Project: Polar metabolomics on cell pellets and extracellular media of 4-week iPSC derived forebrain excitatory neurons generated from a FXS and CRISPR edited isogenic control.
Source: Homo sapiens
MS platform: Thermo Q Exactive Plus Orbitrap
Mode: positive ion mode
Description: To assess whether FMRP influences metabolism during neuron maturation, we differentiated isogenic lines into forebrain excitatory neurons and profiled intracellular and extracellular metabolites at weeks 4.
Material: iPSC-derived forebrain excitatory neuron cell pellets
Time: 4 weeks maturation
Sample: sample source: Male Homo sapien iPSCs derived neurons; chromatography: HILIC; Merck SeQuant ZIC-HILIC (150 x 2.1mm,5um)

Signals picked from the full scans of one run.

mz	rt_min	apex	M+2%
166.156	4.76	4.2e5	-
120.091	4.76	4.1e5	-
150.063	4.76	3.7e5	-
120.068	4.76	3.4e5	-
224.112	4.76	3.0e5	-
166.017	4.76	2.9e5	-
182.081	4.76	2.3e5	-
394.161	4.76	2.2e5	-
421.137	4.76	2.2e5	-
101.108	4.76	2.1e5	-
261.121	4.76	1.9e5	-
193.095	4.76	1.5e5	-
125.098	4.76	1.5e5	-
761.587	4.76	1.4e5	-
204.042	4.76	1.0e5	-
140.969	4.76	9.7e4	-
106.065	4.76	9.2e4	-
148.076	4.78	5.5e5	-
119.073	4.78	4.0e5	-
192.102	4.78	4.0e5	-
120.124	4.78	3.5e5	-
462.076	4.78	2.6e5	-
120.038	4.78	2.4e5	-
105.066	4.78	2.3e5	-
151.098	4.78	2.2e5	-
372.319	4.78	1.8e5	-
132.056	4.78	1.5e5	-
102.047	4.80	4.0e5	-
161.108	4.80	3.7e5	-
93.070	4.80	2.0e5	-
138.103	4.80	2.0e5	-
97.040	4.80	1.8e5	-
278.248	4.80	1.7e5	-
222.110	4.80	1.3e5	-
213.133	4.80	8.7e4	-
330.060	4.83	7.5e5	-
121.065	4.83	4.6e5	-
241.155	4.83	4.5e5	-
194.118	4.83	3.5e5	-
518.213	4.83	3.3e5	-
109.075	4.83	2.9e5	-
140.038	4.83	2.4e5	-
404.218	4.83	1.6e5	-
213.094	4.83	1.5e5	-
906.257	4.83	1.3e5	-
610.183	4.83	1.2e5	-
214.091	4.85	7.4e5	-
166.018	4.85	3.4e5	-
77.039	4.85	2.9e5	-
179.064	4.85	2.7e5	-
244.063	4.85	2.6e5	-
132.081	4.85	2.1e5	-
284.331	4.85	1.6e5	-
255.145	4.85	1.5e5	-
141.102	4.85	1.2e5	-
302.124	4.88	6.5e5	-
440.094	4.88	5.8e5	-
175.002	4.88	5.1e5	-
105.070	4.88	3.5e5	-
190.108	4.88	2.9e5	-
200.054	4.88	2.9e5	-
138.043	4.88	2.0e5	-
214.099	4.88	1.6e5	-
168.069	4.88	1.3e5	-
161.082	4.88	1.2e5	-
89.108	4.88	1.1e5	-
178.073	4.88	9.7e4	-
229.155	4.90	7.5e5	-
111.056	4.90	5.8e5	-
122.081	4.90	2.0e5	-
267.174	4.92	4.9e5	-
100.076	4.92	4.0e5	-
216.232	4.92	1.7e5	-
145.097	4.92	1.6e5	-
119.086	4.92	9.9e4	-
470.131	4.92	9.4e4	-
250.080	4.95	3.9e5	-
102.092	4.95	3.4e5	-
428.275	4.95	2.3e5	-
284.197	4.95	1.7e5	-
266.054	4.95	1.4e5	-
150.102	4.95	1.3e5	-
170.093	4.95	1.2e5	-
189.114	4.95	8.1e4	-
174.076	4.95	6.8e4	-
404.185	4.97	6.1e5	-
182.104	4.97	2.4e5	-
144.066	4.97	2.1e5	-
455.188	4.97	2.0e5	-
124.059	4.97	1.4e5	-
177.114	4.97	1.2e5	-
156.138	4.97	1.1e5	-
193.143	4.97	9.9e4	-
139.098	4.99	7.8e5	-
283.070	4.99	7.0e5	-
228.098	4.99	4.6e5	-
236.043	4.99	1.8e5	-
151.087	4.99	1.2e5	-
169.133	4.99	1.1e5	-
138.091	4.99	1.1e5	-
115.095	4.99	9.4e4	-
95.061	5.02	8.4e5	-
242.051	5.02	1.1e5	-
708.511	5.02	8.7e4	-
183.088	5.02	8.3e4	-
472.176	5.04	3.0e5	-
184.181	5.04	2.0e5	-
298.154	5.04	1.6e5	-
543.150	5.04	1.6e5	-
128.954	5.04	1.3e5	-
95.086	5.04	1.1e5	-
112.112	5.04	1.1e5	-
102.067	5.04	1.1e5	-
488.178	5.04	1.1e5	-
180.138	5.04	9.4e4	-
165.113	5.04	7.8e4	-
81.045	5.07	3.9e5	-
521.169	5.07	2.8e5	-
198.176	5.07	2.3e5	-
482.196	5.07	1.7e5	-
372.319	5.07	1.6e5	-
111.068	5.07	1.5e5	-
102.055	5.07	1.4e5	-
181.108	5.07	1.1e5	-
263.091	5.07	9.0e4	-
198.067	5.09	2.9e5	-
416.373	5.09	2.2e5	-
109.102	5.09	1.7e5	-
781.248	5.09	1.2e5	-
263.168	5.09	1.2e5	-
192.065	5.11	6.2e5	-
466.197	5.11	4.3e5	-
221.092	5.11	2.4e5	-
678.193	5.11	2.1e5	-
720.294	5.11	2.0e5	-
188.092	5.11	1.0e5	-
154.134	5.11	8.8e4	-
139.123	5.14	7.3e5	-
137.082	5.14	2.8e5	-
143.082	5.14	2.2e5	-
87.056	5.14	1.7e5	-
206.139	5.14	1.7e5	-
128.107	5.14	1.3e5	-
169.080	5.14	1.0e5	-
198.100	5.16	7.0e5	-
94.066	5.16	3.8e5	-
118.123	5.16	1.9e5	-
179.093	5.16	1.8e5	-
149.071	5.16	1.7e5	-
517.158	5.16	1.6e5	-
84.056	5.16	1.4e5	-
72.045	5.16	1.3e5	-
156.072	5.16	1.2e5	-
101.035	5.16	9.4e4	-
198.108	5.18	6.3e5	-
262.165	5.18	6.2e5	-
447.191	5.18	5.1e5	-
98.097	5.18	4.6e5	-
197.997	5.18	3.7e5	-
327.206	5.18	3.7e5	-
207.107	5.18	2.4e5	-
710.274	5.18	2.3e5	-
198.051	5.18	1.6e5	-
81.920	5.18	1.0e5	-
101.060	5.18	9.5e4	-
200.175	5.21	7.1e5	-
198.072	5.21	5.2e5	-
198.064	5.21	3.1e5	-
198.113	5.21	3.1e5	-
217.155	5.21	2.2e5	-
160.097	5.21	1.5e5	-
388.342	5.21	1.3e5	-
136.076	5.23	4.5e5	-
84.081	5.23	3.2e5	-
120.102	5.23	3.1e5	-
342.169	5.23	2.6e5	-
99.092	5.23	2.3e5	-
155.082	5.23	1.3e5	-
450.194	5.26	8.1e5	-
460.215	5.26	7.5e5	-
111.056	5.26	6.8e5	-
501.182	5.26	5.2e5	-
157.080	5.26	4.7e5	-
204.133	5.26	4.6e5	-
198.178	5.26	4.3e5	-
181.080	5.26	3.8e5	-
157.134	5.26	2.7e5	-
162.112	5.26	1.4e5	-
82.066	5.26	1.1e5	-
81.045	5.28	5.0e5	-
535.120	5.28	2.0e5	-
158.118	5.28	1.5e5	-
198.057	5.30	3.1e5	-
516.164	5.30	2.2e5	-
534.124	5.30	1.4e5	-
368.425	5.30	1.1e5	-
93.045	5.33	7.6e5	-
204.113	5.33	5.3e5	-
125.090	5.33	2.2e5	-
182.165	5.33	1.5e5	-
168.113	5.33	1.3e5	-
106.053	5.33	1.2e5	-
154.098	5.35	3.9e5	-
145.050	5.35	2.7e5	-
153.102	5.35	2.3e5	-
74.098	5.35	2.3e5	-
105.045	5.35	1.9e5	-
419.195	5.35	1.7e5	-
162.076	5.37	6.8e5	-
239.126	5.37	5.7e5	-
134.071	5.37	4.2e5	-
84.045	5.37	3.4e5	-
82.053	5.37	3.1e5	-
438.181	5.40	5.4e5	-
140.082	5.40	4.3e5	-
239.071	5.40	3.6e5	-
198.101	5.42	8.4e5	-
109.076	5.42	3.8e5	-
198.117	5.42	3.5e5	-
151.098	5.42	3.1e5	-
409.211	5.42	2.3e5	-
740.284	5.42	2.2e5	-
205.121	5.42	1.8e5	-
119.085	5.42	1.6e5	-
155.118	5.42	1.6e5	-
372.196	5.44	5.5e5	-
76.076	5.44	5.1e5	-
205.120	5.44	3.2e5	-
235.075	5.44	3.0e5	-
127.123	5.44	1.7e5	-
953.400	5.47	4.9e5	-
70.066	5.47	3.5e5	-
201.095	5.47	2.7e5	-
210.196	5.47	2.6e5	-
538.119	5.47	1.6e5	-
85.029	5.49	8.3e5	-
80.050	5.49	8.1e5	-
132.112	5.49	4.4e5	-
533.124	5.49	3.0e5	-
128.107	5.49	1.5e5	-
127.087	5.52	8.7e5	-
204.113	5.52	5.9e5	-
106.087	5.52	5.9e5	-
152.037	5.52	3.7e5	-
377.218	5.52	2.3e5	-
145.097	5.52	2.2e5	-
531.124	5.52	1.8e5	-
142.086	5.54	2.0e5	-
251.185	5.54	1.8e5	-
147.113	5.56	8.0e5	-
656.211	5.56	5.8e5	-
99.091	5.56	3.6e5	-
372.207	5.56	2.4e5	-
206.139	5.56	2.3e5	-
200.165	5.56	1.8e5	-
517.157	5.56	1.7e5	-
353.210	5.59	5.9e5	-
79.042	5.59	4.1e5	-
174.132	5.59	3.3e5	-
158.118	5.59	3.2e5	-
238.984	5.59	2.5e5	-
82.066	5.59	2.4e5	-
81.920	5.59	2.0e5	-
151.056	5.59	2.0e5	-
156.042	5.59	1.5e5	-
87.094	5.61	4.9e5	-
133.108	5.61	4.4e5	-
86.103	5.61	3.0e5	-
105.045	5.61	2.7e5	-
753.254	5.61	2.3e5	-
174.149	5.61	1.6e5	-
86.100	5.63	7.8e5	-
297.159	5.63	7.4e5	-
132.114	5.63	2.6e5	-
140.038	5.63	1.7e5	-
156.138	5.63	1.6e5	-
759.266	5.66	4.7e5	-
87.027	5.66	3.7e5	-
710.274	5.66	3.0e5	-
720.294	5.66	2.3e5	-
394.171	5.66	1.9e5	-
88.022	5.66	1.7e5	-
189.067	5.66	1.4e5	-
102.055	5.68	5.8e5	-
678.193	5.68	4.4e5	-
298.154	5.68	3.9e5	-
130.050	5.68	2.7e5	-
144.066	5.68	2.5e5	-
155.069	5.68	2.4e5	-
84.045	5.68	2.2e5	-
227.175	5.68	2.2e5	-
110.060	5.68	1.5e5	-
246.124	5.68	1.2e5	-
90.055	5.68	1.2e5	-
543.151	5.68	1.2e5	-
100.040	5.68	1.1e5	-
189.078	5.68	1.1e5	-
781.247	5.68	9.8e4	-
302.114	5.70	7.9e5	-
164.092	5.70	4.9e5	-
109.064	5.70	4.5e5	-
521.170	5.70	3.8e5	-
130.065	5.70	2.5e5	-
91.055	5.70	1.8e5	-
162.113	5.70	1.4e5	-
132.081	5.73	6.9e5	-
283.070	5.73	6.5e5	-
472.176	5.73	3.8e5	-
143.082	5.73	2.7e5	-
158.068	5.73	1.8e5	-
299.044	5.73	1.5e5	-
193.134	5.73	1.4e5	-
142.065	5.73	1.3e5	-
149.060	5.73	1.1e5	-
388.342	5.73	1.1e5	-
117.057	5.73	1.1e5	-
202.108	5.73	1.0e5	-
245.150	5.73	1.0e5	-
148.043	5.73	7.9e4	-
857.196	5.73	6.2e4	-
227.079	5.75	4.2e5	-
170.060	5.75	3.6e5	-
482.196	5.75	2.2e5	-
172.097	5.75	1.4e5	-
150.066	5.75	1.2e5	-
253.129	5.75	1.1e5	-
160.076	5.75	9.7e4	-
176.066	5.75	8.7e4	-
170.096	5.75	7.5e4	-
152.071	5.75	7.1e4	-
249.061	5.78	6.1e5	-
189.087	5.78	2.9e5	-
426.206	5.78	2.7e5	-
243.053	5.78	1.7e5	-
441.098	5.78	1.7e5	-
211.069	5.78	1.1e5	-
371.166	5.78	1.0e5	-
121.040	5.78	1.0e5	-
193.109	5.78	8.3e4	-
409.187	5.78	8.3e4	-
212.165	5.78	6.7e4	-
300.645	5.78	6.3e4	-
157.170	5.78	5.1e4	-
471.206	5.80	1.0e5	-
75.056	5.80	9.7e4	-
173.071	5.80	9.1e4	-
157.076	5.80	8.3e4	-
212.085	5.80	7.8e4	-
147.076	5.80	7.1e4	-
115.051	5.80	6.7e4	-
148.061	5.80	6.7e4	-
227.064	5.80	6.4e4	-
174.113	5.80	6.0e4	-
169.076	5.82	1.9e5	-
129.066	5.82	1.7e5	-
139.098	5.82	9.3e4	-
177.114	5.82	8.9e4	-
108.056	5.82	8.2e4	-
154.990	5.82	8.0e4	-
124.040	5.82	7.2e4	-
265.035	5.82	7.0e4	-
112.087	5.85	7.1e5	-
115.087	5.85	5.0e5	-
138.055	5.85	4.1e5	-
163.098	5.85	1.6e5	-
192.024	5.85	1.4e5	-
284.207	5.85	1.3e5	-
651.181	5.85	1.2e5	-
207.101	5.85	1.2e5	-
168.113	5.85	1.0e5	-
137.065	5.85	9.4e4	-
456.068	5.85	9.3e4	-
183.078	5.85	9.0e4	-
478.050	5.85	8.9e4	-
228.196	5.85	8.5e4	-
268.212	5.85	8.4e4	-
135.092	5.85	7.8e4	-
463.079	5.85	7.6e4	-
108.081	5.85	7.5e4	-
99.067	5.85	7.2e4	-
175.087	5.85	6.6e4	-
188.129	5.85	5.8e4	-
302.196	5.85	5.4e4	-
107.061	5.87	4.3e5	-
496.090	5.87	2.1e5	-
183.092	5.87	1.5e5	-
518.072	5.87	1.4e5	-
252.049	5.87	9.9e4	-
156.102	5.87	8.7e4	-
121.076	5.87	8.5e4	-
186.076	5.87	8.2e4	-
400.244	5.87	7.6e4	-
98.080	5.87	7.5e4	-
215.103	5.87	6.9e4	-
155.093	5.87	6.5e4	-
183.113	5.87	6.5e4	-
159.077	5.87	5.6e4	-
629.199	5.87	5.2e4	-
234.185	5.87	5.0e4	-
137.082	5.90	2.3e5	-
